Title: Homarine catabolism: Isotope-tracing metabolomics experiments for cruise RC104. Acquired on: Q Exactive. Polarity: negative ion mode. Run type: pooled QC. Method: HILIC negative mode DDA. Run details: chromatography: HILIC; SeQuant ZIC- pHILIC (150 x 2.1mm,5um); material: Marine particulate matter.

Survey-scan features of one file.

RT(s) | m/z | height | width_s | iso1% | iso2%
392 | 92.0240 | 6.6e4 | 9 | - | -
392 | 121.0282 | 3.1e4 | 128 | - | -
392 | 108.0191 | 1.6e4 | 9 | - | -
392 | 90.0084 | 1.5e4 | 13 | - | -
392 | 132.0191 | 1.2e4 | 33 | - | -
393 | 166.9564 | 5.0e4 | 57 | - | -
393 | 159.0665 | 1.9e4 | 50 | - | -
393 | 135.0551 | 1.4e4 | 10 | - | -
394 | 133.0507 | 3.9e4 | 8 | - | -
394 | 121.0507 | 3.8e4 | 8 | - | -
394 | 147.0665 | 2.6e4 | 4 | - | -
394 | 131.0350 | 2.6e4 | 12 | - | -
394 | 121.0394 | 1.6e4 | 29 | - | -
394 | 144.0556 | 1.5e4 | 18 | - | -
394 | 149.0457 | 1.4e4 | 28 | - | -
394 | 161.0455 | 1.3e4 | 7 | - | -
397 | 188.9385 | 6.0e4 | 76 | - | -
397 | 96.9835 | 2.9e4 | 62 | - | -
397 | 93.0081 | 1.7e4 | 30 | - | -
399 | 61.1150 | 9.6e4 | 8 | - | -
399 | 61.0167 | 8.8e4 | 14 | - | -
399 | 211.2788 | 4.5e4 | 14 | - | -
399 | 294.9031 | 1.9e4 | 62 | - | -
399 | 135.0299 | 1.6e4 | 6 | - | -
399 | 250.0361 | 1.6e4 | 39 | - | -
401 | 157.0146 | 6.2e4 | 7 | - | -
401 | 140.9851 | 4.6e4 | 22 | - | -
401 | 114.9004 | 1.3e4 | 42 | - | -
402 | 112.9843 | 1.5e4 | 58 | - | -
404 | 145.0508 | 7.8e4 | 5 | - | -
404 | 120.0554 | 7.6e4 | 8 | - | -
404 | 135.0299 | 4.6e4 | 6 | - | -
404 | 131.0351 | 4.4e4 | 6 | - | -
404 | 61.0361 | 3.5e4 | 9 | - | -
404 | 157.0510 | 2.9e4 | 6 | - | -
404 | 186.0776 | 2.8e4 | 8 | - | -
404 | 171.0666 | 2.4e4 | 14 | - | -
404 | 244.1298 | 1.5e4 | 16 | - | -
404 | 133.0396 | 1.2e4 | 18 | - | -
405 | 159.0288 | 6.3e4 | 39 | - | -
405 | 228.9313 | 5.2e4 | 73 | - | -
406 | 118.9408 | 2.0e4 | 13 | - | -
408 | 204.9124 | 2.7e4 | 59 | - | -
408 | 281.2481 | 1.4e4 | 48 | - | -
409 | 121.0282 | 3.0e4 | 41 | - | -
410 | 87.0438 | 7.8e4 | 187 | - | -
410 | 211.0664 | 1.4e4 | 20 | - | -
412 | 96.9343 | 2.2e4 | 25 | - | -
412 | 215.9929 | 1.9e4 | 33 | - | -
412 | 61.0256 | 1.6e4 | 23 | - | -
414 | 96.9761 | 8.8e4 | 61 | - | -
414 | 101.0231 | 2.7e4 | 37 | - | -
414 | 244.9053 | 1.9e4 | 42 | - | -
414 | 90.9322 | 1.3e4 | 23 | - | -
415 | 162.9590 | 8.1e4 | 69 | - | -
415 | 212.1228 | 1.7e4 | 73 | - | -
415 | 157.0507 | 1.4e4 | 5 | - | -
417 | 141.0002 | 7.8e4 | 114 | - | -
417 | 121.0507 | 6.1e4 | 12 | - | -
417 | 145.0507 | 5.6e4 | 6 | - | -
417 | 133.0507 | 3.8e4 | 12 | - | -
417 | 157.0121 | 3.2e4 | 21 | - | -
417 | 168.0491 | 3.0e4 | 68 | - | -
417 | 116.0340 | 1.6e4 | 31 | - | -
418 | 212.1324 | 3.1e4 | 18 | - | -
419 | 212.8741 | 5.1e4 | 31 | - | -
419 | 211.2790 | 5.1e4 | 29 | - | -
419 | 211.9112 | 4.5e4 | 9 | - | -
419 | 212.2359 | 3.5e4 | 17 | - | -
419 | 197.0049 | 1.4e4 | 22 | - | -
422 | 199.0368 | 6.3e4 | 32 | - | -
422 | 138.9404 | 1.3e4 | 14 | - | -
423 | 212.1306 | 3.9e4 | 66 | - | -
423 | 61.0363 | 2.9e4 | 18 | - | -
423 | 158.9553 | 1.5e4 | 35 | - | -
425 | 97.0394 | 3.1e4 | 43 | - | -
425 | 107.9329 | 2.2e4 | 21 | - | -
425 | 194.9050 | 1.5e4 | 72 | - | -
425 | 119.0602 | 1.5e4 | 9 | - | -
425 | 134.0461 | 1.3e4 | 50 | - | -
426 | 61.0360 | 4.9e4 | 38 | - | -
426 | 61.0179 | 4.3e4 | 13 | - | -
426 | 199.0094 | 2.5e4 | 35 | - | -
426 | 117.9274 | 2.0e4 | 11 | - | -
426 | 226.0829 | 1.2e4 | 18 | - | -
427 | 145.0508 | 7.3e4 | 12 | - | -
427 | 107.0431 | 4.3e4 | 19 | - | -
427 | 133.0506 | 3.7e4 | 5 | - | -
427 | 131.0351 | 3.6e4 | 18 | - | -
427 | 175.0616 | 1.8e4 | 39 | - | -
427 | 119.0239 | 1.5e4 | 8 | - | -
429 | 96.9761 | 7.4e4 | 11 | - | -
429 | 147.0665 | 3.0e4 | 12 | - | -
429 | 117.0544 | 2.4e4 | 27 | - | -
429 | 123.0187 | 1.4e4 | 8 | - | -
429 | 112.0503 | 1.4e4 | 27 | - | -
429 | 152.0454 | 1.3e4 | 21 | - | -
429 | 165.0768 | 1.2e4 | 24 | - | -
430 | 141.0002 | 8.5e4 | 11 | - | -
430 | 215.0819 | 2.0e4 | 131 | - | -
431 | 131.0351 | 4.2e4 | 4 | - | -
431 | 212.0251 | 2.0e4 | 34 | 63 | -
431 | 272.0183 | 1.9e4 | 50 | - | -
434 | 212.0188 | 2.9e4 | 35 | - | -
435 | 211.0665 | 1.7e4 | 5 | - | -
436 | 91.0288 | 9.8e4 | 6 | - | -
436 | 105.9346 | 3.5e4 | 158 | - | -
436 | 113.0343 | 1.5e4 | 68 | - | -
438 | 246.9293 | 3.6e4 | 48 | - | -
438 | 284.1329 | 2.0e4 | 28 | - | -
438 | 143.0702 | 1.5e4 | 22 | - | -
438 | 178.8144 | 1.4e4 | 21 | - | -
438 | 182.9547 | 1.2e4 | 44 | - | -
439 | 96.9761 | 7.4e4 | 18 | - | -
439 | 61.1150 | 6.8e4 | 7 | - | -
439 | 121.0394 | 1.6e4 | 18 | - | -
439 | 182.0483 | 1.3e4 | 15 | - | -
440 | 211.2782 | 4.0e4 | 14 | - | -
440 | 76.9900 | 3.1e4 | 28 | - | -
442 | 212.2363 | 3.2e4 | 6 | - | -
443 | 156.9420 | 3.7e4 | 30 | - | -
443 | 244.9053 | 1.3e4 | 19 | - | -
444 | 166.9564 | 3.8e4 | 29 | - | -
444 | 61.0256 | 1.3e4 | 26 | - | -
444 | 127.8961 | 1.3e4 | 25 | - | -
446 | 157.0147 | 8.5e4 | 148 | - | -
446 | 148.0505 | 4.5e4 | 8 | - | -
446 | 133.0507 | 4.1e4 | 7 | - | -
446 | 130.0398 | 3.7e4 | 40 | - | -
447 | 92.0240 | 8.1e4 | 16 | - | -
447 | 110.0346 | 5.0e4 | 40 | - | -
447 | 68.0128 | 4.7e4 | 14 | - | -
447 | 136.0504 | 4.5e4 | 34 | - | -
447 | 99.0186 | 4.0e4 | 97 | - | -
447 | 171.0666 | 3.5e4 | 34 | - | -
447 | 186.0775 | 2.4e4 | 22 | - | -
447 | 134.0712 | 1.9e4 | 37 | - | -
447 | 211.0617 | 1.5e4 | 10 | - | -
447 | 104.0241 | 1.2e4 | 10 | - | -
448 | 149.0596 | 1.3e4 | 20 | - | -
450 | 155.0815 | 3.4e4 | 18 | - | -
451 | 61.1149 | 7.5e4 | 5 | - | -
451 | 198.0779 | 1.5e4 | 46 | - | -
451 | 110.0428 | 1.2e4 | 40 | - | -
452 | 141.0002 | 6.3e4 | 8 | - | -
452 | 96.0554 | 2.2e4 | 17 | - | -
452 | 146.0712 | 2.1e4 | 18 | - | -
452 | 90.0084 | 1.6e4 | 16 | - | -
452 | 135.0346 | 1.4e4 | 31 | - | -
453 | 61.0254 | 1.5e4 | 21 | - | -
455 | 157.0097 | 1.6e4 | 26 | - | -
456 | 145.0508 | 8.9e4 | 17 | - | -
456 | 61.1149 | 8.5e4 | 8 | - | -
456 | 211.2789 | 5.1e4 | 8 | - | -
456 | 131.0350 | 4.9e4 | 8 | - | -
456 | 212.8740 | 4.8e4 | 10 | - | -
456 | 76.9867 | 3.0e4 | 17 | - | -
456 | 228.0693 | 2.2e4 | 80 | - | -
456 | 159.0764 | 1.9e4 | 38 | - | -
457 | 121.0282 | 3.0e4 | 25 | - | -
457 | 61.0070 | 1.3e4 | 35 | - | -
460 | 134.8649 | 1.8e4 | 47 | - | -
461 | 61.0168 | 8.7e4 | 10 | - | -
461 | 73.0282 | 4.1e4 | 76 | - | -
461 | 212.0258 | 1.8e4 | 42 | - | -
462 | 160.0604 | 3.7e4 | 20 | - | -
462 | 212.2383 | 2.1e4 | 10 | - | -
462 | 123.0187 | 1.6e4 | 31 | - | -
462 | 124.0003 | 1.5e4 | 72 | - | -
462 | 132.0191 | 1.2e4 | 52 | - | -
464 | 61.0172 | 6.5e4 | 11 | - | -
464 | 211.9117 | 3.8e4 | 12 | - | -
464 | 141.0182 | 2.2e4 | 59 | - | -
465 | 120.0554 | 7.2e4 | 48 | - | -
465 | 80.9638 | 6.3e4 | 173 | - | -
465 | 121.0507 | 6.0e4 | 19 | - | -
465 | 131.0350 | 4.0e4 | 9 | - | -
465 | 209.9682 | 3.6e4 | 16 | - | -
465 | 63.9912 | 2.9e4 | 60 | - | -
465 | 102.9874 | 1.9e4 | 16 | - | -
465 | 204.9630 | 1.8e4 | 16 | - | -
465 | 119.0237 | 1.6e4 | 11 | - | -
465 | 136.8617 | 1.3e4 | 22 | - | -
466 | 115.0388 | 2.8e4 | 34 | - | -
466 | 139.0152 | 2.5e4 | 8 | - | -
466 | 144.9566 | 1.6e4 | 19 | - | -
468 | 61.1148 | 8.9e4 | 5 | - | -
468 | 161.0444 | 4.9e4 | 25 | - | -
468 | 105.9881 | 3.5e4 | 104 | - | -
468 | 146.9722 | 3.2e4 | 20 | - | -
468 | 79.9560 | 2.2e4 | 16 | - | -
468 | 186.9649 | 1.6e4 | 21 | - | -
468 | 131.0895 | 1.6e4 | 15 | - | -
468 | 84.9893 | 1.2e4 | 22 | - | -
469 | 211.2791 | 4.5e4 | 9 | - | -
469 | 134.0478 | 2.0e4 | 21 | - | -
469 | 129.0310 | 1.7e4 | 19 | - | -
469 | 116.0241 | 1.7e4 | 26 | - | -
469 | 143.9144 | 1.6e4 | 64 | - | -
469 | 189.0773 | 1.6e4 | 15 | - | -
470 | 106.9795 | 3.4e4 | 15 | - | -
470 | 164.9703 | 3.3e4 | 13 | - | -
470 | 122.9745 | 1.8e4 | 25 | - | -
472 | 133.0507 | 4.4e4 | 26 | - | -
472 | 98.0234 | 3.3e4 | 43 | - | -
472 | 125.9895 | 1.9e4 | 17 | - | -
472 | 149.0597 | 1.2e4 | 14 | - | -
473 | 145.0508 | 7.3e4 | 17 | - | -
473 | 88.0390 | 6.5e4 | 97 | - | -
473 | 68.0128 | 4.0e4 | 14 | - | -
473 | 111.0551 | 3.7e4 | 20 | - | -
473 | 65.9972 | 3.4e4 | 15 | - | -
473 | 150.0161 | 3.3e4 | 20 | - | -
473 | 129.0181 | 2.9e4 | 16 | - | -
473 | 168.0143 | 1.7e4 | 26 | - | -
473 | 110.0428 | 1.7e4 | 14 | - | -
473 | 135.0551 | 1.6e4 | 26 | - | -
473 | 134.0711 | 1.5e4 | 47 | - | -
473 | 109.0282 | 1.5e4 | 16 | - | -
474 | 96.9761 | 8.0e4 | 13 | - | -
474 | 141.0002 | 8.0e4 | 106 | - | -
474 | 132.8666 | 4.9e4 | 57 | - | -
474 | 111.0187 | 2.9e4 | 26 | - | -
474 | 144.0654 | 1.9e4 | 17 | - | -
474 | 61.0364 | 1.7e4 | 17 | - | -
474 | 66.0084 | 1.5e4 | 11 | - | -
474 | 184.0065 | 1.2e4 | 18 | - | -
474 | 238.1274 | 1.2e4 | 42 | - | -
476 | 172.9569 | 7.7e4 | 114 | - | -
476 | 134.8636 | 3.7e4 | 22 | - | -
476 | 90.9322 | 3.1e4 | 7 | - | -
476 | 154.9463 | 2.8e4 | 48 | - | -
476 | 99.9245 | 2.2e4 | 39 | - | -
476 | 104.9267 | 2.2e4 | 10 | - | -
476 | 74.0234 | 1.8e4 | 22 | - | -
477 | 136.0504 | 6.2e4 | 13 | - | -
477 | 61.1147 | 5.2e4 | 16 | - | -
477 | 163.0615 | 3.7e4 | 25 | - | -
477 | 157.0509 | 3.7e4 | 43 | - | -
477 | 131.0350 | 3.5e4 | 9 | - | -
477 | 148.0426 | 2.8e4 | 13 | - | -
477 | 188.0918 | 2.6e4 | 9 | - | -
477 | 76.9867 | 2.6e4 | 12 | - | -
477 | 172.0618 | 1.8e4 | 18 | - | -
477 | 94.9916 | 1.7e4 | 47 | - | -
477 | 127.0501 | 1.7e4 | 34 | - | -
477 | 94.0285 | 1.6e4 | 20 | - | -
477 | 160.0505 | 1.5e4 | 38 | - | -
477 | 187.0614 | 1.5e4 | 20 | - | -
477 | 139.0501 | 1.3e4 | 44 | - | -
479 | 145.0508 | 7.3e4 | 6 | - | -
479 | 139.0154 | 6.6e4 | 12 | - | -
479 | 325.1839 | 1.4e4 | 31 | - | -
479 | 61.0016 | 1.3e4 | 29 | - | -
480 | 134.0348 | 5.6e4 | 18 | - | -
480 | 118.0397 | 5.0e4 | 23 | - | -
480 | 130.0398 | 4.6e4 | 8 | - | -
480 | 159.0665 | 3.7e4 | 8 | - | -
480 | 108.0190 | 2.7e4 | 17 | - | -
480 | 144.0555 | 2.4e4 | 9 | - | -
480 | 173.0823 | 2.1e4 | 27 | - | -
480 | 149.0458 | 2.0e4 | 30 | - | -
480 | 258.0442 | 1.4e4 | 13 | - | -
481 | 65.0132 | 5.1e4 | 16 | - | -
481 | 121.0282 | 3.6e4 | 104 | - | -
481 | 266.0892 | 2.4e4 | 18 | - | -
481 | 162.0410 | 1.3e4 | 17 | - | -
482 | 91.0387 | 1.3e4 | 59 | - | -
485 | 139.0153 | 4.2e4 | 12 | - | -
486 | 212.1225 | 1.6e4 | 69 | - | -
486 | 204.9123 | 1.5e4 | 16 | - | -
486 | 228.9313 | 1.4e4 | 29 | - | -
487 | 61.1150 | 7.5e4 | 11 | - | -
487 | 182.9547 | 1.3e4 | 30 | - | -
489 | 95.9747 | 6.0e4 | 152 | - | -
489 | 119.0337 | 1.9e4 | 26 | - | -
489 | 100.0027 | 1.2e4 | 14 | - | -
490 | 145.0507 | 7.9e4 | 7 | - | -
490 | 180.9571 | 7.3e4 | 35 | - | -
490 | 105.0445 | 6.7e4 | 8 | - | -
490 | 120.0554 | 6.0e4 | 8 | - | -
490 | 130.0398 | 4.7e4 | 10 | - | -
490 | 133.0507 | 4.3e4 | 7 | - | -
490 | 212.0168 | 3.7e4 | 10 | - | -
490 | 131.0350 | 3.6e4 | 9 | - | -
490 | 122.0347 | 3.0e4 | 6 | - | -
490 | 162.0662 | 2.7e4 | 6 | - | -
490 | 96.0554 | 2.5e4 | 8 | - | -
490 | 177.0772 | 2.1e4 | 34 | - | -
490 | 164.0342 | 2.1e4 | 34 | - | -
490 | 175.0615 | 2.0e4 | 52 | - | -
490 | 90.0084 | 2.0e4 | 16 | - | -
490 | 268.0706 | 1.7e4 | 32 | - | -
490 | 61.0254 | 1.5e4 | 12 | - | -
490 | 116.0241 | 1.5e4 | 22 | - | -
490 | 112.9843 | 1.5e4 | 8 | - | -
490 | 212.1238 | 1.2e4 | 9 | - | -
491 | 146.0447 | 4.2e4 | 17 | - | -
491 | 222.9141 | 1.9e4 | 46 | - | -
491 | 116.0340 | 1.6e4 | 65 | - | -
493 | 61.0170 | 6.4e4 | 25 | - | -
493 | 267.0732 | 3.6e4 | 20 | - | -
493 | 246.9293 | 2.9e4 | 29 | - | -
493 | 114.9004 | 2.2e4 | 34 | - | -
494 | 115.0500 | 1.2e4 | 13 | - | -
495 | 74.0234 | 1.9e4 | 22 | - | -
495 | 173.9766 | 1.7e4 | 25 | - | -
495 | 188.9535 | 1.5e4 | 26 | - | -
495 | 304.9200 | 1.3e4 | 10 | - | -
495 | 76.9867 | 1.3e4 | 16 | - | -
496 | 181.9579 | 1.9e4 | 18 | - | -
496 | 143.0702 | 1.4e4 | 21 | - | -
498 | 156.9420 | 4.1e4 | 43 | - | -
498 | 141.9652 | 1.9e4 | 41 | - | -
498 | 142.9619 | 1.8e4 | 62 | - | -
498 | 159.8857 | 1.7e4 | 41 | - | -
498 | 156.9384 | 1.3e4 | 28 | - | -
499 | 107.0237 | 2.9e4 | 8 | - | -
499 | 139.0153 | 2.5e4 | 7 | - | -
499 | 235.9530 | 2.0e4 | 33 | - | -
499 | 198.0779 | 1.3e4 | 34 | - | -
500 | 148.9607 | 4.4e4 | 35 | - | -
500 | 238.9480 | 2.7e4 | 22 | - | -
502 | 145.0508 | 8.5e4 | 8 | - | -
502 | 190.9740 | 2.3e4 | 35 | - | -
502 | 160.9532 | 1.5e4 | 44 | - | -
502 | 222.9105 | 1.4e4 | 25 | - | -
503 | 198.9553 | 2.7e4 | 31 | - | -
503 | 174.9733 | 1.6e4 | 15 | - | -
504 | 178.8143 | 2.4e4 | 12 | - | -
504 | 214.9330 | 1.7e4 | 21 | - | -
506 | 154.0498 | 3.1e4 | 17 | - | -
506 | 345.1298 | 2.9e4 | 17 | - | -
506 | 176.8164 | 1.9e4 | 11 | - | -
507 | 172.9758 | 4.4e4 | 36 | - | -
507 | 96.9835 | 2.5e4 | 95 | - | -
507 | 203.0818 | 1.9e4 | 24 | - | -
507 | 194.0300 | 1.7e4 | 15 | - | -
507 | 160.8481 | 1.6e4 | 8 | - | -
508 | 96.9761 | 8.6e4 | 84 | - | -
508 | 94.9124 | 2.0e4 | 7 | - | -
510 | 163.8954 | 8.4e4 | 9 | - | -
510 | 165.8934 | 7.8e4 | 9 | - | -
510 | 137.0344 | 2.8e4 | 20 | - | -
510 | 158.8501 | 1.7e4 | 9 | - | -
510 | 155.9992 | 1.4e4 | 30 | - | -
511 | 61.0167 | 9.0e4 | 18 | - | -
511 | 254.8816 | 4.4e4 | 15 | - | -
511 | 208.1098 | 1.6e4 | 16 | - | -
511 | 206.9516 | 1.3e4 | 21 | - | -
514 | 173.0823 | 1.2e4 | 11 | - | -
515 | 307.6770 | 5.3e4 | 50 | - | -
515 | 252.8836 | 5.0e4 | 11 | - | -
515 | 118.9101 | 2.3e4 | 26 | - | -
515 | 80.9278 | 1.8e4 | 11 | - | -
515 | 212.1234 | 1.6e4 | 11 | - | -
515 | 124.0003 | 1.3e4 | 7 | - | -
515 | 211.7865 | 1.2e4 | 25 | - | -
516 | 308.6758 | 5.7e4 | 52 | - | -
516 | 120.9080 | 2.2e4 | 14 | - | -
517 | 242.0777 | 4.2e4 | 18 | - | -
518 | 61.0364 | 2.7e4 | 14 | - | -
518 | 354.8771 | 1.9e4 | 7 | - | -
518 | 117.0908 | 1.4e4 | 36 | - | -
520 | 180.8412 | 9.1e4 | 38 | - | -
520 | 162.8399 | 5.1e4 | 25 | - | -
520 | 78.9129 | 5.0e4 | 8 | - | -
520 | 207.8981 | 3.5e4 | 36 | - | -
520 | 360.8708 | 2.2e4 | 21 | - | -
520 | 178.8990 | 1.7e4 | 10 | - | -
521 | 457.8663 | 7.6e4 | 15 | - | -
521 | 78.9218 | 5.4e4 | 11 | - | -
521 | 459.8644 | 5.2e4 | 12 | - | -
521 | 260.7403 | 4.8e4 | 12 | - | -
521 | 200.8221 | 3.6e4 | 27 | - | -
521 | 176.0919 | 2.9e4 | 18 | - | -
521 | 80.9285 | 2.8e4 | 6 | - | -
521 | 212.0189 | 2.1e4 | 10 | - | -
521 | 330.8846 | 1.8e4 | 15 | - | -
521 | 302.7308 | 1.5e4 | 13 | - | -
522 | 205.9000 | 8.9e4 | 17 | - | -
522 | 212.0544 | 8.8e4 | 21 | - | -
522 | 455.8686 | 5.5e4 | 16 | - | -
522 | 212.0169 | 3.8e4 | 51 | - | -
522 | 203.9020 | 3.6e4 | 21 | - | -
522 | 212.1325 | 2.9e4 | 33 | - | -
522 | 202.8199 | 2.7e4 | 16 | - | -
522 | 78.9045 | 2.4e4 | 25 | - | -
522 | 468.8633 | 2.2e4 | 28 | - | -
522 | 198.8242 | 2.2e4 | 36 | - | -
522 | 179.8433 | 2.1e4 | 10 | - | -
522 | 258.8131 | 1.9e4 | 23 | - | -
522 | 129.0545 | 1.7e4 | 10 | - | -
522 | 78.9299 | 1.6e4 | 14 | - | -
522 | 140.9072 | 1.6e4 | 10 | - | -
523 | 266.7341 | 5.8e4 | 14 | - | -
523 | 472.8595 | 3.1e4 | 12 | - | -
525 | 389.6682 | 9.6e4 | 6 | - | -
525 | 226.7603 | 6.0e4 | 59 | - | -
525 | 379.6003 | 4.9e4 | 6 | - | -
